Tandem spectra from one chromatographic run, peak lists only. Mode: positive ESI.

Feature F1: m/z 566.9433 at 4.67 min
531.974,0.12
511.000,0.11
495.071,0.10
449.006,0.10
448.219,0.10
372.967,0.10
358.093,0.14
347.956,0.10
338.935,0.10
336.998,0.10
335.132,0.14
309.929,0.11
295.967,1.00
294.978,0.17
293.970,0.73
293.205,0.10
275.987,0.10
274.974,0.14
273.988,0.10
271.991,0.10
236.092,0.15
209.098,0.15
205.139,0.13
176.940,0.14
143.048,0.10
137.022,0.26
134.972,0.15
109.032,0.17

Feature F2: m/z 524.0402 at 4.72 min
524.041,0.13
488.059,0.07
407.087,0.20
391.077,0.06
390.086,0.29
389.077,1.00
362.085,0.19
361.083,0.30
329.056,0.18
320.080,0.09
319.070,0.17
302.062,0.11
301.060,0.14
293.089,0.25
274.067,0.07
273.066,0.15
261.059,0.06
257.076,0.08
250.074,0.06
234.078,0.08
233.070,0.36
205.074,0.09
173.027,0.06
162.990,0.06
144.913,0.06
137.038,0.06
111.080,0.07
84.077,0.06

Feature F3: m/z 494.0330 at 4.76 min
494.034,0.14
377.080,0.36
361.075,0.10
360.072,0.23
359.068,1.00
357.092,0.13
345.056,0.09
344.044,0.15
336.994,0.10
331.148,0.10
331.076,0.14
315.072,0.30
275.116,0.09
271.022,0.09
269.031,0.13
240.046,0.09
228.993,0.17
225.144,0.11
223.085,0.29
211.088,0.19
210.082,0.10
209.075,0.16
207.055,0.27
183.128,0.11
153.053,0.09
151.083,0.10
140.997,0.10
110.058,0.10

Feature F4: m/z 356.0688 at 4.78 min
343.226,0.09
330.187,0.09
322.138,0.09
317.043,0.09
315.953,0.10
310.111,0.10
300.043,0.12
299.031,0.09
287.030,0.18
275.063,0.12
274.056,0.11
273.057,0.15
263.091,0.12
253.045,0.13
241.264,0.12
238.140,0.09
237.034,0.11
225.070,0.19
207.054,1.00
202.112,0.22
200.043,0.13
187.904,0.12
182.056,0.09
179.058,0.16
170.950,0.14
161.951,0.09
130.055,0.13
123.118,0.11

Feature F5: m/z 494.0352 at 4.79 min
451.073,0.12
384.047,0.13
377.079,0.18
361.105,0.13
360.110,0.14
360.073,0.15
359.097,0.51
359.068,1.00
357.086,0.20
343.694,0.13
332.147,0.13
331.040,0.16
319.070,0.14
316.051,0.12
297.034,0.17
269.026,0.23
267.110,0.13
264.088,0.13
264.049,0.14
247.088,0.14
223.086,0.71
212.090,0.13
211.087,0.72
207.054,0.21
204.067,0.15
184.173,0.15
171.119,0.13
99.047,0.16

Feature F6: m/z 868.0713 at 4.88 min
776.035,0.11
758.832,0.10
724.100,0.09
681.970,0.09
675.760,0.10
644.009,0.56
587.049,0.09
585.870,0.09
571.833,0.10
566.034,0.09
526.243,0.12
523.392,0.12
516.231,0.10
515.224,0.09
503.957,0.12
475.216,0.11
444.256,0.09
417.987,0.10
410.958,0.10
347.119,0.12
294.136,0.11
285.167,0.12
249.108,0.09
247.049,1.00
197.135,0.08
189.828,0.09
115.039,0.09
47.074,0.13

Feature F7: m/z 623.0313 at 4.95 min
623.033,1.00
571.243,0.06
559.027,0.06
558.019,0.41
541.022,0.12
540.006,0.52
512.097,0.06
477.993,0.32
475.994,0.21
458.976,0.08
455.989,0.07
415.973,0.12
393.974,0.10
391.977,0.08
375.000,0.07
371.964,0.06
340.723,0.07
331.953,0.08
329.956,0.10
291.937,0.12
290.943,0.06
289.935,0.11
287.947,0.08
270.990,0.07
243.944,0.06
234.914,0.06
233.047,0.06
167.963,0.06

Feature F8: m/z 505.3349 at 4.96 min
505.333,1.00
460.119,0.16
445.039,0.13
389.143,0.13
376.843,0.15
339.996,0.15
292.117,0.15
284.030,0.13
283.002,0.15
282.007,0.18
281.009,0.17
279.012,0.13
278.095,0.15
259.025,0.32
252.138,0.15
250.144,0.13
239.950,0.14
239.153,0.12
223.044,0.16
200.127,0.12
186.987,0.12
166.976,0.27
162.052,0.13
157.018,0.14
149.008,0.16
124.079,0.12
108.042,0.16
89.123,0.13

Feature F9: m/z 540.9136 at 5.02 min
540.911,0.33
538.910,0.27
423.238,0.14
403.009,0.12
382.034,0.44
381.029,0.60
380.043,0.18
379.033,1.00
378.856,0.12
374.046,0.14
354.944,0.79
353.950,0.12
352.945,0.29
350.992,0.13
334.895,0.13
331.072,0.14
299.110,0.12
258.043,0.12
256.086,0.13
253.209,0.12
248.051,0.13
210.069,0.45
200.953,0.31
182.068,0.12
177.020,0.12
152.999,0.23
144.032,0.13
115.043,0.12

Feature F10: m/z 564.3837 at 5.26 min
564.380,1.00
562.436,0.17
561.088,0.19
540.330,0.12
523.010,0.13
515.874,0.25
488.208,0.14
486.116,0.19
475.129,0.22
455.118,0.16
430.978,0.19
405.976,0.19
386.290,0.13
383.996,0.12
380.828,0.12
349.259,0.17
346.941,0.14
338.814,0.13
335.219,0.15
312.974,0.12
302.994,0.12
251.126,0.13
210.079,0.14
203.068,0.13
179.075,0.18
174.143,0.16
171.051,0.13
137.024,0.18

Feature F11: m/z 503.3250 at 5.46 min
372.031,0.08
363.155,0.07
339.220,0.12
330.989,0.10
311.183,0.07
305.876,0.08
284.905,0.10
280.973,0.10
274.056,0.06
266.150,0.06
261.167,0.30
261.134,0.08
260.229,0.09
260.166,0.91
259.902,0.07
256.978,0.08
248.998,0.07
245.172,0.23
244.170,1.00
242.151,0.07
199.863,0.07
172.071,0.07
162.060,0.07
160.067,0.07
159.068,0.08
157.006,0.08
102.089,0.06
101.053,0.07

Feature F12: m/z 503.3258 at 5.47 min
261.169,0.10
260.164,0.64
245.174,0.14
244.169,1.00
242.153,0.03
202.115,0.03
162.053,0.03
130.062,0.03
49.015,0.03

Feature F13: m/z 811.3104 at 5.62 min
723.077,0.09
716.565,0.09
666.172,0.08
646.969,0.08
638.036,0.10
625.967,0.11
601.057,0.11
562.968,0.10
546.353,0.10
510.757,0.09
504.956,0.09
441.916,0.09
428.184,0.14
427.137,0.23
426.139,0.36
425.135,1.00
424.814,0.09
423.982,0.08
420.270,0.09
410.165,0.10
395.198,0.09
349.240,0.09
294.934,0.09
293.171,0.09
281.890,0.09
244.100,0.08
185.094,0.08
171.106,0.08

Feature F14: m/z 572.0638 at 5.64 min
512.323,0.10
505.046,0.10
494.072,0.10
428.139,0.10
378.922,0.10
377.078,0.17
350.079,0.12
349.089,0.11
342.998,0.11
272.065,0.11
243.024,0.11
233.088,0.18
220.052,0.10
207.028,0.14
201.067,0.23
192.996,0.09
192.085,0.12
191.868,0.11
191.082,1.00
181.114,0.11
177.062,0.20
175.029,0.10
174.997,0.15
173.071,0.21
149.010,0.11
131.000,0.10
119.058,0.09
84.079,0.13

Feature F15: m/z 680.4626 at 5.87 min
680.459,1.00
626.082,0.15
622.023,0.22
621.267,0.19
586.803,0.12
555.222,0.13
548.847,0.18
543.537,0.17
543.143,0.15
529.823,0.13
514.074,0.14
495.252,0.13
493.008,0.17
469.018,0.14
444.691,0.16
431.824,0.14
425.166,0.18
331.076,0.13
302.952,0.15
283.049,0.16
263.158,0.15
257.191,0.13
256.124,0.13
185.127,0.18
145.014,0.15
139.115,0.18
132.078,0.14
131.007,0.16

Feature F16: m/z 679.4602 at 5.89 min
679.463,1.00
677.420,0.18
622.043,0.15
595.047,0.13
591.121,0.11
589.015,0.10
581.120,0.12
535.181,0.11
529.165,0.11
515.040,0.13
512.993,0.12
493.017,0.10
492.699,0.14
486.190,0.13
476.916,0.10
459.889,0.11
412.849,0.11
329.010,0.10
291.187,0.12
254.181,0.14
252.956,0.13
221.129,0.12
208.105,0.15
201.161,0.14
194.884,0.11
155.037,0.12
142.951,0.14
117.090,0.11

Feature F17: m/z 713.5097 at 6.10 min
678.195,0.04
674.148,0.04
575.522,0.05
535.029,0.04
521.996,0.04
513.245,0.04
439.194,0.04
438.200,0.08
437.235,0.04
437.187,0.17
424.208,0.06
391.854,0.04
334.230,0.04
301.356,0.05
301.326,0.03
300.311,0.11
299.305,1.00
287.174,0.05
283.278,0.07
282.280,0.18
280.258,0.10
253.092,0.04
228.253,0.05
225.881,0.04
175.128,0.04
174.122,0.05
117.088,0.04
91.095,0.04

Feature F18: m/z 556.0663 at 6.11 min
556.071,0.07
499.043,0.05
497.047,0.05
483.019,0.06
481.024,0.06
423.102,0.05
422.105,0.30
421.104,1.00
390.084,0.07
389.070,0.16
363.093,0.04
362.089,0.20
361.080,0.24
347.064,0.04
346.058,0.09
333.082,0.05
329.054,0.05
321.084,0.07
319.069,0.08
318.060,0.06
302.065,0.05
301.061,0.10
249.040,0.06
241.058,0.13
231.029,0.10
192.086,0.05
191.081,0.12
149.021,0.05

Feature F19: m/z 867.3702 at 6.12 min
778.910,0.06
706.010,0.07
701.975,0.08
664.321,0.06
637.945,0.06
635.924,0.07
606.579,0.09
605.552,0.06
578.052,0.07
569.325,0.07
547.334,0.07
505.962,0.08
455.166,0.13
454.167,0.35
453.258,0.10
453.166,1.00
452.103,0.06
438.192,0.06
436.982,0.07
434.981,0.08
409.210,0.07
355.213,0.08
314.322,0.09
279.080,0.08
249.041,0.06
212.834,0.09
179.184,0.10
151.003,0.10

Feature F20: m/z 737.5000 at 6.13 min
737.500,1.00
735.839,0.12
735.062,0.12
657.004,0.12
647.015,0.10
645.019,0.19
644.011,0.35
638.011,0.10
602.000,0.10
599.063,0.09
592.837,0.11
587.106,0.11
587.014,0.10
584.950,0.09
578.520,0.09
518.993,0.09
487.207,0.10
454.164,0.10
439.213,0.09
438.194,0.32
437.191,0.44
413.120,0.11
327.120,0.12
297.157,0.10
228.121,0.09
184.070,0.23
176.145,0.15
135.102,0.10

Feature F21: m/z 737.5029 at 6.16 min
737.503,1.00
735.488,0.07
733.193,0.08
703.967,0.08
645.004,0.08
644.003,0.14
609.074,0.07
572.988,0.07
522.064,0.07
483.734,0.09
480.831,0.08
475.064,0.07
468.832,0.07
439.954,0.07
438.189,0.13
437.248,0.07
437.195,0.51
408.993,0.09
390.957,0.08
369.157,0.07
306.272,0.09
301.004,0.07
184.068,0.31
176.132,0.06
165.065,0.07
117.090,0.06
115.038,0.08
86.096,0.08

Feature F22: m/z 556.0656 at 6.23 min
556.067,0.49
541.042,0.10
526.034,0.19
524.046,0.10
521.092,0.09
498.043,0.14
494.027,0.11
483.016,0.17
423.107,0.11
422.106,0.18
421.102,1.00
407.080,0.12
389.076,0.12
362.088,0.09
289.197,0.16
288.195,0.38
285.201,0.22
284.200,0.78
273.198,0.12
272.990,0.08
272.200,0.68
271.189,0.10
270.218,0.10
270.186,0.25
231.027,0.30
191.080,0.24
167.036,0.12
149.023,0.08

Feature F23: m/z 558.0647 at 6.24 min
499.037,0.09
497.048,0.09
481.025,0.08
437.198,0.08
427.103,0.08
421.104,0.39
389.082,0.14
362.092,0.08
361.081,0.23
331.025,0.09
329.053,0.11
321.093,0.08
319.073,0.09
318.064,0.28
289.200,0.12
288.195,0.76
285.203,0.10
284.201,0.31
274.074,0.07
273.203,0.24
272.200,1.00
270.185,0.28
249.039,0.18
231.029,0.15
191.079,0.15
159.052,0.11
149.021,0.14
137.022,0.13

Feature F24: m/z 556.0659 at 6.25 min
556.067,0.20
524.037,0.10
520.099,0.12
497.050,0.11
480.190,0.10
422.109,0.25
421.103,0.58
369.126,0.12
361.077,0.14
347.300,0.10
329.057,0.10
309.079,0.10
288.194,0.71
285.204,0.22
284.201,0.19
283.985,0.13
273.199,0.24
272.201,1.00
270.181,0.30
270.107,0.10
249.039,0.10
242.893,0.11
240.973,0.10
219.059,0.10
177.798,0.10
149.021,0.15
132.920,0.10
123.040,0.10

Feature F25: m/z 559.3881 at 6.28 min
544.246,0.07
521.106,0.07
516.330,0.06
424.155,0.05
395.087,0.08
389.071,0.05
385.123,0.05
370.193,0.07
357.322,0.06
353.896,0.06
346.049,0.07
334.954,0.05
301.059,0.06
294.199,0.06
289.199,0.21
288.197,0.60
274.200,0.05
273.205,0.25
272.264,0.09
272.200,1.00
271.190,0.05
270.182,0.09
231.029,0.08
186.992,0.05
169.016,0.07
162.054,0.09
158.056,0.05
137.022,0.05

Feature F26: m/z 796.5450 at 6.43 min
796.547,1.00
794.192,0.29
793.161,0.27
776.322,0.38
753.011,0.32
731.032,0.26
726.048,0.24
719.075,0.30
700.818,0.35
697.029,0.41
666.758,0.22
659.605,0.26
644.011,0.31
641.154,0.28
619.035,0.23
586.962,0.25
572.750,0.34
563.497,0.28
388.893,0.35
373.044,0.27
351.164,0.26
339.257,0.28
328.935,0.27
325.228,0.32
264.266,0.39
253.187,0.24
164.986,0.47
96.045,0.23

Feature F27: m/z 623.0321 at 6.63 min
623.031,1.00
619.415,0.08
559.028,0.07
558.020,0.26
542.643,0.07
541.004,0.16
540.006,0.73
538.004,0.08
477.989,0.22
475.993,0.29
457.986,0.11
455.988,0.26
416.972,0.10
413.973,0.07
398.961,0.08
393.970,0.15
373.965,0.11
350.404,0.07
349.968,0.08
332.958,0.07
331.950,0.10
311.942,0.07
299.113,0.07
290.926,0.07
274.931,0.08
245.933,0.12
185.942,0.07
79.053,0.08

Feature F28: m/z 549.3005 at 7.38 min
549.308,0.08
473.203,0.09
435.384,0.08
381.166,0.11
380.170,0.20
379.169,1.00
364.273,0.08
361.675,0.08
360.761,0.08
342.299,0.08
323.163,0.09
319.229,0.24
291.230,0.08
261.224,0.08
257.109,0.09
250.156,0.11
249.026,0.08
247.206,0.08
245.108,0.09
233.109,0.16
215.102,0.10
202.109,0.10
165.814,0.09
165.090,0.10
149.025,0.09
104.991,0.19
98.940,0.08
89.058,0.08

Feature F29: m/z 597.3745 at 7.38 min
595.383,0.06
395.186,0.03
321.223,0.05
320.226,0.32
319.224,1.00
302.147,0.04
301.141,0.19
243.066,0.07
241.128,0.03
238.072,0.04
220.099,0.04
198.999,0.04
185.950,0.03
167.071,0.03
147.964,0.04
133.083,0.04
124.995,0.03

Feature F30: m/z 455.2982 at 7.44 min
455.298,1.00
453.286,0.12
441.031,0.10
420.242,0.08
394.317,0.10
321.079,0.10
319.065,0.24
315.172,0.08
268.161,0.18
267.160,0.21
260.136,0.15
256.070,0.11
247.957,0.11
215.082,0.13
213.130,0.11
211.126,0.20
209.069,0.09
183.931,0.13
161.128,0.11
157.081,0.09
139.075,0.12
131.116,0.08
121.009,0.15
105.069,0.13
102.042,0.10
98.987,0.13
89.063,0.15
84.076,0.11

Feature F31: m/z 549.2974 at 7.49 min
549.294,0.12
483.396,0.08
380.167,0.13
379.166,1.00
372.211,0.08
371.166,0.08
369.180,0.08
343.152,0.10
342.225,0.07
335.328,0.07
331.177,0.07
317.211,0.07
311.123,0.06
301.145,0.08
292.226,0.06
291.243,0.08
265.274,0.08
250.170,0.06
242.290,0.07
234.111,0.09
233.109,0.14
229.113,0.07
229.068,0.11
175.118,0.06
156.093,0.09
142.896,0.09
133.083,0.08
104.989,0.11

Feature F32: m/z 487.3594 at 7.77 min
487.359,1.00
484.464,0.08
484.267,0.09
463.844,0.09
425.244,0.04
421.240,0.06
413.173,0.05
341.218,0.05
340.294,0.07
313.111,0.05
311.243,0.08
294.313,0.08
254.831,0.06
239.122,0.10
226.946,0.10
220.182,0.06
214.872,0.04
198.892,0.07
190.099,0.10
164.932,0.07
161.027,0.06
155.976,0.07

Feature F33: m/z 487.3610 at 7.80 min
487.363,1.00
485.313,0.06
472.342,0.07
419.166,0.07
409.098,0.05
406.252,0.08
373.232,0.05
351.305,0.09
343.215,0.08
327.188,0.08
305.132,0.08
301.066,0.05
284.268,0.08
281.203,0.07
273.105,0.10
270.192,0.11
247.206,0.07
239.147,0.08
204.086,0.09
200.918,0.04
195.100,0.08
181.022,0.05
147.174,0.09
147.111,0.04
102.054,0.12
96.132,0.11
89.960,0.07

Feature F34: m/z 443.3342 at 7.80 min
443.333,1.00
440.421,0.17
403.157,0.07
383.217,0.07
369.340,0.07
366.172,0.08
355.221,0.10
342.332,0.11
341.358,0.13
341.324,0.08
284.268,0.18
283.264,0.18
282.013,0.08
279.110,0.09
253.171,0.08
242.259,0.09
235.082,0.10
228.148,0.07
221.020,0.16
219.082,0.12
198.995,0.12
164.930,0.08
161.085,0.11
159.115,0.10
156.081,0.10
123.116,0.10
95.088,0.08
91.054,0.10

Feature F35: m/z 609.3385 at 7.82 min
609.339,1.00
594.324,0.07
579.267,0.11
494.438,0.08
467.379,0.14
465.194,0.09
425.281,0.06
407.431,0.12
380.281,0.09
379.166,0.17
369.344,0.08
311.078,0.06
309.058,0.09
291.224,0.06
291.156,0.06
280.833,0.10
245.039,0.09
242.277,0.06
223.072,0.10
187.106,0.09
184.071,0.09
176.087,0.09
168.090,0.07
165.927,0.06
115.964,0.09
104.109,0.09
95.085,0.10
86.091,0.08

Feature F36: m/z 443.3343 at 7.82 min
443.333,1.00
441.404,0.07
440.400,0.07
424.330,0.11
414.139,0.06
398.306,0.06
346.105,0.07
341.330,0.09
340.389,0.08
326.326,0.06
300.288,0.07
284.266,0.07
283.264,0.07
282.277,0.10
264.078,0.06
253.174,0.07
244.137,0.09
235.079,0.06
234.080,0.08
230.777,0.10
219.041,0.06
198.082,0.05
190.016,0.08
178.122,0.08
172.069,0.06
142.945,0.06
130.062,0.09
119.153,0.06

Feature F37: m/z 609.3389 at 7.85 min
609.340,1.00
607.319,0.11
575.336,0.13
509.671,0.10
505.814,0.10
485.169,0.13
472.084,0.10
467.383,0.12
416.168,0.10
367.414,0.14
344.882,0.10
327.052,0.10
321.236,0.09
313.297,0.13
311.253,0.10
291.228,0.10
287.697,0.14
279.233,0.11
274.118,0.10
261.259,0.15
260.213,0.14
258.113,0.15
254.283,0.09
205.002,0.12
184.074,0.11
140.071,0.12
105.036,0.12
104.103,0.16

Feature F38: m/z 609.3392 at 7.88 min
609.338,1.00
590.464,0.10
498.931,0.12
485.253,0.12
471.324,0.11
463.190,0.11
426.388,0.10
425.257,0.10
403.253,0.09
382.269,0.13
374.120,0.11
359.136,0.10
353.137,0.14
345.233,0.09
337.137,0.11
313.270,0.12
291.221,0.11
281.043,0.10
279.077,0.11
264.175,0.09
216.922,0.11
200.071,0.11
191.062,0.11
157.081,0.14
147.013,0.12
138.981,0.10
130.986,0.11
104.105,0.14

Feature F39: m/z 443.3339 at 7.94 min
443.333,1.00
438.039,0.08
410.249,0.06
385.186,0.08
384.320,0.09
379.321,0.08
369.329,0.06
363.015,0.08
340.329,0.09
333.148,0.06
314.252,0.07
299.960,0.06
284.258,0.08
283.260,0.13
269.243,0.07
268.304,0.05
255.231,0.08
236.080,0.07
233.108,0.07
221.191,0.06
212.034,0.08
210.088,0.10
179.067,0.06
175.150,0.08
155.077,0.12
109.096,0.08
95.083,0.06
91.050,0.09

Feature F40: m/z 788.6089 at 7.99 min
750.405,0.07
725.619,0.07
691.665,0.06
689.654,0.18
676.628,0.08
667.584,0.06
605.556,0.18
503.122,0.06
443.263,0.07
438.193,0.07
431.122,0.07
418.910,0.08
414.026,0.09
371.161,0.07
335.172,0.07
185.077,0.07
184.072,1.00
181.949,0.07
167.982,0.07
166.052,0.07
164.004,0.07
140.938,0.07
125.002,0.07
124.163,0.08
111.116,0.07
109.098,0.07
104.103,0.06
98.981,0.08

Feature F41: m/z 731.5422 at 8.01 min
591.553,0.03
590.569,0.03
534.271,0.04
381.258,0.04
379.269,0.04
378.270,0.22
377.321,0.04
377.268,1.00
376.257,0.04
350.371,0.03
343.222,0.03
315.109,0.05
292.246,0.04
265.177,0.04
251.192,0.03
184.072,0.43
176.048,0.04

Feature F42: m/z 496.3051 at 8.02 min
493.219,0.09
479.372,0.10
478.797,0.09
438.367,0.09
411.473,0.08
379.270,0.10
378.267,0.10
377.264,0.17
342.303,0.11
333.079,0.09
326.283,0.09
319.194,0.09
317.293,0.09
263.103,0.10
262.169,0.12
261.167,0.36
261.114,0.09
260.164,1.00
249.220,0.09
235.180,0.09
211.141,0.11
202.109,0.12
159.068,0.11
152.020,0.09
147.114,0.08
142.946,0.21
141.056,0.12
98.985,0.11

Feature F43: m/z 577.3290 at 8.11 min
577.332,0.30
575.225,0.12
528.272,0.10
519.323,0.09
502.493,0.09
477.310,0.09
413.265,0.09
409.202,0.08
407.204,0.52
382.287,0.09
381.169,0.11
380.169,0.25
379.308,0.11
379.171,1.00
332.331,0.11
310.804,0.12
294.268,0.09
291.224,0.08
264.863,0.11
262.059,0.08
243.131,0.11
217.039,0.11
215.093,0.09
201.115,0.09
184.970,0.08
149.015,0.09
114.889,0.10
104.991,0.19

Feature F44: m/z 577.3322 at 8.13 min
575.418,0.08
561.511,0.08
453.389,0.07
440.943,0.10
439.199,0.11
437.302,0.07
426.914,0.07
408.200,0.10
407.203,0.23
407.154,0.07
386.301,0.08
383.342,0.07
380.171,0.32
379.168,1.00
376.993,0.10
356.829,0.07
345.173,0.09
261.140,0.08
243.098,0.08
233.112,0.22
215.105,0.12
209.040,0.08
207.125,0.08
175.141,0.10
149.011,0.10
123.003,0.09
107.965,0.08
104.991,0.10

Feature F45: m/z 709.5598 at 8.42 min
579.991,0.04
531.303,0.04
381.293,0.09
381.253,0.03
380.286,0.24
379.282,0.74
378.326,0.07
376.291,0.04
355.274,0.07
354.269,0.20
354.217,0.05
353.266,1.00
352.955,0.04
352.044,0.04
349.275,0.04
313.282,0.04
275.110,0.04
253.938,0.04
245.211,0.04
236.906,0.04
224.003,0.04
186.085,0.04
185.077,0.03
181.170,0.04
157.054,0.04
129.053,0.04
114.932,0.03
111.040,0.04

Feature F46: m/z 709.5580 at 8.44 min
707.430,0.04
380.285,0.23
379.339,0.03
379.282,0.73
355.279,0.03
354.269,0.37
353.266,1.00
185.074,0.04
181.162,0.05

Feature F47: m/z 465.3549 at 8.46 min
465.353,1.00
455.020,0.11
395.364,0.09
377.198,0.10
369.356,0.12
368.401,0.17
368.348,0.50
362.261,0.14
354.232,0.11
353.229,0.15
328.313,0.10
322.277,0.13
312.292,0.15
311.293,0.48
283.170,0.10
272.993,0.12
241.072,0.12
239.147,0.12
227.081,0.27
200.234,0.10
184.163,0.13
181.148,0.11
173.119,0.10
166.981,0.12
163.109,0.11
141.056,0.16
102.090,0.26
85.061,0.11

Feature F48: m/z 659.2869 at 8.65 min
659.288,1.00
657.229,0.11
647.637,0.11
639.317,0.10
582.234,0.12
551.325,0.20
531.055,0.09
521.451,0.12
503.492,0.10
496.266,0.10
440.213,0.11
400.133,0.12
392.169,0.12
379.290,0.10
378.264,0.11
339.290,0.09
335.139,0.09
304.910,0.09
303.184,0.09
302.222,0.16
302.129,0.11
301.045,0.12
299.254,0.13
260.171,0.11
240.964,0.15
209.124,0.11
136.065,0.09
125.015,0.11

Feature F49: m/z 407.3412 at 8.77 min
407.340,1.00
400.384,0.04
375.205,0.04
331.257,0.06
322.320,0.05
292.294,0.06
265.273,0.08
264.271,0.10
215.061,0.05
209.101,0.05
200.150,0.07
197.104,0.05
195.097,0.08
185.232,0.06
185.013,0.04
184.070,0.11
183.093,0.06
182.086,0.05
181.095,0.07
156.981,0.05
153.024,0.06
134.069,0.05
130.995,0.05
124.993,0.05
113.958,0.05
112.109,0.07
96.085,0.06
82.064,0.06

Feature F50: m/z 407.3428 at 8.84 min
407.343,1.00
322.277,0.07
265.267,0.07
264.270,0.30
251.185,0.06
250.178,0.06
248.164,0.07
247.063,0.07
237.245,0.06
206.149,0.10
202.104,0.07
199.950,0.06
185.073,0.12
184.071,0.33
178.120,0.11
152.068,0.07
137.078,0.07
136.070,0.06
133.081,0.06
124.998,0.06
122.057,0.07
120.082,0.13
116.966,0.06
97.061,0.07
94.023,0.10
87.097,0.08
81.014,0.06
49.014,0.08

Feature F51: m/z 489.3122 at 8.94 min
489.309,1.00
487.356,0.11
487.323,0.09
445.232,0.12
437.003,0.10
429.275,0.09
404.255,0.09
379.317,0.11
370.337,0.11
369.341,0.10
367.414,0.09
338.229,0.09
327.174,0.12
303.073,0.09
277.151,0.10
268.057,0.08
245.160,0.09
231.094,0.08
229.047,0.12
201.053,0.08
199.164,0.11
190.941,0.10
166.088,0.11
161.135,0.12
159.118,0.09
111.042,0.10
111.019,0.14
105.069,0.11

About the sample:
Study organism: Homo sapiens
Acquired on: maXis
Preparation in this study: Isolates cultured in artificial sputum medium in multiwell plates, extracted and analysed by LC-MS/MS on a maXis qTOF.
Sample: material: culture; medium: artificial sputum medium
Study: CF Strains ASM Media
Keywords: Cystic Fibrosis, isolates, pathogen
Accession: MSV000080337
